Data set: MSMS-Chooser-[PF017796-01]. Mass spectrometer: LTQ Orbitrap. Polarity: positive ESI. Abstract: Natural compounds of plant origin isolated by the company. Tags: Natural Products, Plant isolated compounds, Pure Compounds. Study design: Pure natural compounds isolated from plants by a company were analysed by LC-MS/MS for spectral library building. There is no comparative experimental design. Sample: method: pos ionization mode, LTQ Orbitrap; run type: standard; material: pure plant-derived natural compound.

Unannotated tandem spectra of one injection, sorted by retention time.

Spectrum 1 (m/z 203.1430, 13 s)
<peaks>
116.9714 263
117.9794 303
128.9506 211
133.9746 999
146.9612 250
148.9772 419
151.9852 284
161.9694 338
179.9552 256
179.9799 274
</peaks>

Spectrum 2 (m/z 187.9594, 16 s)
<peaks>
61.0114 177
62.9905 358
78.0138 999
79.0216 364
123.9911 134
144.9878 331
150.9516 210
152.9666 160
168.9613 150
178.9460 207
</peaks>

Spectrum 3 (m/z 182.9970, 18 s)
<peaks>
62.0191 371
79.0216 911
113.9883 324
115.9811 408
122.9936 931
143.9900 999
145.9828 342
148.9556 271
152.9951 119
166.9661 560
</peaks>

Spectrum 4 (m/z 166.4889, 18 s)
<peaks>
61.0113 196
62.0191 239
62.9905 495
78.0138 999
79.0216 626
123.9913 198
124.9896 201
143.9900 206
148.9556 265
150.9511 188
</peaks>

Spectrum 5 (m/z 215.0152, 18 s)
<peaks>
86.0038 33
95.0090 23
97.9941 30
106.9998 116
116.0050 999
125.0104 195
137.0014 173
146.0067 658
</peaks>

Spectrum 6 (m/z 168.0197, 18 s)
<peaks>
61.0113 205
62.9905 619
78.0138 999
79.0215 363
108.0164 338
134.9559 374
138.0180 241
144.9877 264
150.9509 463
152.9666 256
</peaks>

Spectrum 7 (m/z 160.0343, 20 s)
<peaks>
63.9983 34
65.9941 45
79.0216 796
80.0209 219
80.0249 651
81.0173 999
82.0206 651
</peaks>

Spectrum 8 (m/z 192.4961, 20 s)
<peaks>
61.0113 182
63.9983 34
78.0137 41
79.0216 999
114.0911 99
150.9508 286
168.9614 228
174.1487 44
179.9360 24
185.9639 51
</peaks>

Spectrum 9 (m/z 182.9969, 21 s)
<peaks>
62.0191 324
79.0216 834
98.9842 177
113.9882 291
115.9810 453
122.9936 776
143.9900 999
145.9828 371
148.9556 244
166.9660 516
</peaks>

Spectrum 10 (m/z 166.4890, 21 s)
<peaks>
61.0113 200
62.0191 228
62.9905 530
78.0138 999
79.0216 586
124.9897 192
132.9607 175
143.9900 221
148.9556 289
150.9711 186
</peaks>

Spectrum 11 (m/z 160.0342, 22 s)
<peaks>
63.9983 36
65.9941 43
79.0216 761
80.0209 211
80.0250 625
81.0173 999
82.0206 646
</peaks>

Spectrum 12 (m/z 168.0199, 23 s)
<peaks>
61.0113 211
62.9905 573
78.0138 999
79.0216 356
108.0164 264
134.9560 324
138.0180 213
144.9877 260
150.9509 418
152.9666 246
</peaks>
